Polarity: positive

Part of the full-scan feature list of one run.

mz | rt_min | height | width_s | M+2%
612.550 | 16.06 | 2.4e2 | 48 | -
609.613 | 16.06 | 2.4e2 | 58 | -
554.564 | 16.07 | 5.8e2 | 122 | -
568.578 | 16.07 | 5.4e2 | 134 | -
624.640 | 16.07 | 3.1e2 | 41 | -
426.402 | 16.07 | 2.3e2 | 13 | -
436.390 | 16.07 | 2.1e2 | 40 | -
635.630 | 16.07 | 2.1e2 | 31 | -
496.487 | 16.08 | 5.2e2 | 41 | -
537.518 | 16.10 | 3.7e2 | 46 | -
519.470 | 16.10 | 2.3e2 | 12 | -
601.546 | 16.10 | 2.2e2 | 25 | -
626.570 | 16.11 | 2.1e2 | 39 | -
578.566 | 16.12 | 7.9e2 | 146 | -
603.568 | 16.12 | 2.5e2 | 58 | -
685.530 | 16.12 | 2.5e2 | 6 | -
477.421 | 16.12 | 2.2e2 | 65 | -
452.419 | 16.13 | 2.4e2 | 35 | -
489.414 | 16.13 | 2.1e2 | 30 | -
561.518 | 16.13 | 2.6e2 | 24 | -
609.619 | 16.13 | 2.3e2 | 4 | -
470.470 | 16.13 | 2.2e2 | 17 | -
598.528 | 16.13 | 2.1e2 | 8 | -
581.583 | 16.15 | 3.1e2 | 75 | -
555.568 | 16.15 | 2.8e2 | 42 | -
468.451 | 16.15 | 2.7e2 | 16 | -
423.367 | 16.15 | 2.0e2 | 18 | -
570.487 | 16.16 | 3.0e2 | 9 | -
533.483 | 16.16 | 2.3e2 | 25 | -
656.600 | 16.17 | 2.5e2 | 21 | -
440.366 | 16.18 | 2.4e2 | 15 | -
642.590 | 16.19 | 2.7e2 | 40 | -
497.486 | 16.19 | 2.4e2 | 36 | -
545.478 | 16.19 | 2.3e2 | 26 | -
605.584 | 16.20 | 3.0e2 | 52 | -
609.614 | 16.21 | 2.2e2 | 6 | -
635.620 | 16.21 | 2.1e2 | 5 | -
463.403 | 16.21 | 2.1e2 | 51 | -
509.483 | 16.22 | 2.7e2 | 4 | -
638.655 | 16.22 | 2.4e2 | 28 | -
542.458 | 16.24 | 2.3e2 | 24 | -
556.478 | 16.24 | 2.1e2 | 10 | -
574.440 | 16.24 | 2.2e2 | 10 | -
633.614 | 16.24 | 2.1e2 | 18 | -
451.399 | 16.24 | 2.0e2 | 43 | -
549.519 | 16.25 | 3.0e2 | 38 | -
466.440 | 16.25 | 2.7e2 | 8 | -
391.294 | 16.25 | 2.0e2 | 25 | -
628.197 | 16.26 | 4.8e2 | 3 | 50
617.581 | 16.26 | 2.3e2 | 71 | -
447.369 | 16.26 | 2.2e2 | 65 | -
638.654 | 16.26 | 2.2e2 | 31 | -
656.608 | 16.29 | 2.0e2 | 3 | -
606.287 | 16.31 | 1.3e3 | 6 | -
655.279 | 16.31 | 5.0e2 | 4 | 22
639.285 | 16.31 | 4.7e2 | 4 | 20
607.594 | 16.31 | 3.8e2 | 6 | -
1212.562 | 16.31 | 3.7e2 | 4 | -
629.275 | 16.31 | 3.1e2 | 4 | -
622.280 | 16.31 | 2.0e2 | 4 | -
607.265 | 16.32 | 8.0e3 | 3 | -
608.298 | 16.32 | 5.4e3 | 5 | 5
1213.570 | 16.32 | 2.1e3 | 4 | 31
623.290 | 16.32 | 2.2e2 | 5 | -
482.454 | 16.36 | 3.7e2 | 5 | -
610.624 | 16.36 | 2.8e2 | 6 | -
466.433 | 16.36 | 2.8e2 | 3 | -
495.464 | 16.36 | 2.3e2 | 6 | -
461.386 | 16.36 | 2.1e2 | 24 | -
619.598 | 16.38 | 2.6e2 | 62 | -
440.367 | 16.38 | 2.4e2 | 4 | -
455.402 | 16.38 | 2.1e2 | 7 | -
603.563 | 16.39 | 2.4e2 | 30 | -
482.466 | 16.40 | 2.9e2 | 6 | -
650.656 | 16.40 | 2.6e2 | 16 | -
441.375 | 16.40 | 2.4e2 | 9 | -
832.636 | 16.40 | 2.2e2 | 7 | -
633.609 | 16.40 | 2.1e2 | 3 | -
596.612 | 16.41 | 3.6e2 | 7 | -
600.542 | 16.42 | 3.2e2 | 16 | -
465.418 | 16.42 | 2.2e2 | 17 | -
526.431 | 16.43 | 2.2e2 | 49 | -
503.429 | 16.43 | 2.0e2 | 6 | -
542.459 | 16.44 | 2.5e2 | 16 | -
658.627 | 16.44 | 2.3e2 | 12 | -
788.611 | 16.45 | 3.0e2 | 8 | 32
605.580 | 16.45 | 2.8e2 | 48 | -
583.598 | 16.45 | 2.1e2 | 31 | -
519.467 | 16.47 | 2.1e2 | 24 | -
744.583 | 16.48 | 3.9e2 | 7 | 34
612.541 | 16.49 | 2.1e2 | 3 | -
596.608 | 16.50 | 3.9e2 | 40 | -
609.607 | 16.50 | 2.4e2 | 13 | -
455.410 | 16.50 | 2.2e2 | 6 | -
700.563 | 16.51 | 5.0e2 | 7 | 32
101.073 | 16.51 | 4.3e2 | 118 | -
670.592 | 16.51 | 2.6e2 | 6 | -
561.510 | 16.51 | 2.2e2 | 8 | -
664.661 | 16.52 | 2.0e2 | 8 | -
656.550 | 16.53 | 5.4e2 | 5 | -
614.537 | 16.54 | 4.0e2 | 21 | -
556.473 | 16.55 | 2.4e2 | 25 | -
453.339 | 16.55 | 2.1e2 | 4 | -
612.518 | 16.56 | 5.1e2 | 5 | -
391.297 | 16.56 | 3.0e2 | 20 | -
669.206 | 16.57 | 2.4e2 | 4 | -
621.613 | 16.57 | 2.4e2 | 47 | -
668.208 | 16.58 | 3.1e2 | 4 | -
667.200 | 16.58 | 3.0e2 | 4 | -
573.448 | 16.58 | 2.2e2 | 4 | -
610.187 | 16.59 | 1.1e3 | 8 | 45
568.483 | 16.59 | 4.5e2 | 7 | -
572.496 | 16.59 | 3.3e2 | 6 | -
533.474 | 16.60 | 2.1e2 | 3 | -
529.438 | 16.61 | 2.9e2 | 47 | -
465.412 | 16.62 | 2.3e2 | 13 | -
670.603 | 16.62 | 2.3e2 | 14 | -
451.398 | 16.62 | 2.2e2 | 7 | -
485.392 | 16.63 | 2.5e2 | 79 | -
481.443 | 16.63 | 2.4e2 | 9 | -
440.365 | 16.63 | 2.4e2 | 3 | -
468.444 | 16.64 | 2.4e2 | 3 | -
635.627 | 16.64 | 2.1e2 | 23 | -
482.464 | 16.65 | 3.3e2 | 8 | -
648.645 | 16.65 | 2.9e2 | 4 | -
436.392 | 16.65 | 2.1e2 | 24 | -
447.369 | 16.65 | 2.1e2 | 53 | -
391.279 | 16.66 | 2.5e3 | 3 | -
392.292 | 16.66 | 9.4e2 | 5 | -
149.027 | 16.66 | 6.8e2 | 4 | -
413.271 | 16.66 | 6.3e2 | 4 | -
279.165 | 16.66 | 4.1e2 | 4 | -
803.548 | 16.66 | 3.3e2 | 4 | -
440.382 | 16.66 | 2.8e2 | 5 | -
167.039 | 16.66 | 2.5e2 | 4 | -
437.386 | 16.66 | 2.1e2 | 75 | -
379.308 | 16.66 | 2.1e2 | 49 | -
531.451 | 16.67 | 2.1e2 | 15 | -
454.410 | 16.68 | 2.7e2 | 8 | -
553.547 | 16.68 | 2.6e2 | 12 | -
623.623 | 16.68 | 2.1e2 | 13 | -
371.318 | 16.68 | 4.9e2 | 4 | -
393.310 | 16.69 | 3.5e2 | 6 | -
521.485 | 16.69 | 2.4e2 | 14 | -
567.563 | 16.69 | 2.4e2 | 3 | -
533.484 | 16.69 | 2.1e2 | 12 | -
572.515 | 16.70 | 2.4e2 | 5 | -
544.483 | 16.70 | 2.1e2 | 6 | -
519.468 | 16.71 | 2.4e2 | 8 | -
650.652 | 16.73 | 2.6e2 | 19 | -
573.483 | 16.73 | 2.4e2 | 14 | -
628.569 | 16.73 | 2.7e2 | 5 | -
633.612 | 16.77 | 2.1e2 | 27 | -
584.510 | 16.78 | 2.4e2 | 16 | -
670.615 | 16.78 | 2.1e2 | 4 | -
586.528 | 16.79 | 2.8e2 | 24 | -
535.500 | 16.79 | 2.5e2 | 18 | -
563.536 | 16.79 | 2.3e2 | 8 | -
575.531 | 16.79 | 2.1e2 | 16 | -
600.547 | 16.79 | 2.8e2 | 5 | -
468.448 | 16.79 | 2.4e2 | 5 | -
642.595 | 16.80 | 2.5e2 | 5 | -
624.641 | 16.80 | 2.5e2 | 11 | -
519.464 | 16.80 | 2.3e2 | 6 | -
491.436 | 16.80 | 2.2e2 | 4 | -
664.673 | 16.80 | 2.1e2 | 4 | -
440.384 | 16.81 | 3.5e2 | 5 | -
581.582 | 16.81 | 2.9e2 | 22 | -
684.610 | 16.81 | 2.3e2 | 10 | -
547.503 | 16.81 | 2.2e2 | 8 | -
489.413 | 16.82 | 2.3e2 | 19 | -
542.456 | 16.82 | 2.3e2 | 12 | -
638.652 | 16.84 | 2.4e2 | 10 | -
658.521 | 16.84 | 2.7e2 | 12 | -
544.488 | 16.84 | 2.4e2 | 11 | -
468.454 | 16.84 | 2.0e2 | 5 | -
536.168 | 16.85 | 1.2e3 | 6 | 39
396.345 | 16.86 | 2.0e2 | 37 | -
556.471 | 16.87 | 2.3e2 | 6 | -
495.466 | 16.87 | 2.2e2 | 37 | -
631.589 | 16.87 | 2.2e2 | 22 | -
537.521 | 16.88 | 2.6e2 | 6 | -
587.504 | 16.88 | 2.1e2 | 4 | -
607.597 | 16.89 | 3.0e2 | 39 | -
526.432 | 16.89 | 2.1e2 | 74 | -
583.601 | 16.89 | 2.0e2 | 22 | -
572.513 | 16.90 | 3.2e2 | 11 | -
626.563 | 16.90 | 2.0e2 | 4 | -
623.636 | 16.90 | 2.0e2 | 4 | -
529.441 | 16.91 | 2.3e2 | 15 | -
482.448 | 16.93 | 4.2e2 | 9 | -
621.604 | 16.93 | 2.5e2 | 4 | -
561.518 | 16.93 | 2.2e2 | 12 | -
764.532 | 16.95 | 1.5e3 | 4 | 18
769.489 | 16.95 | 6.4e2 | 4 | -
585.464 | 16.95 | 4.9e2 | 4 | -
642.592 | 16.95 | 2.7e2 | 8 | -
778.550 | 16.95 | 2.4e2 | 4 | -
572.492 | 16.95 | 3.5e2 | 3 | -
563.480 | 16.97 | 8.2e2 | 5 | -
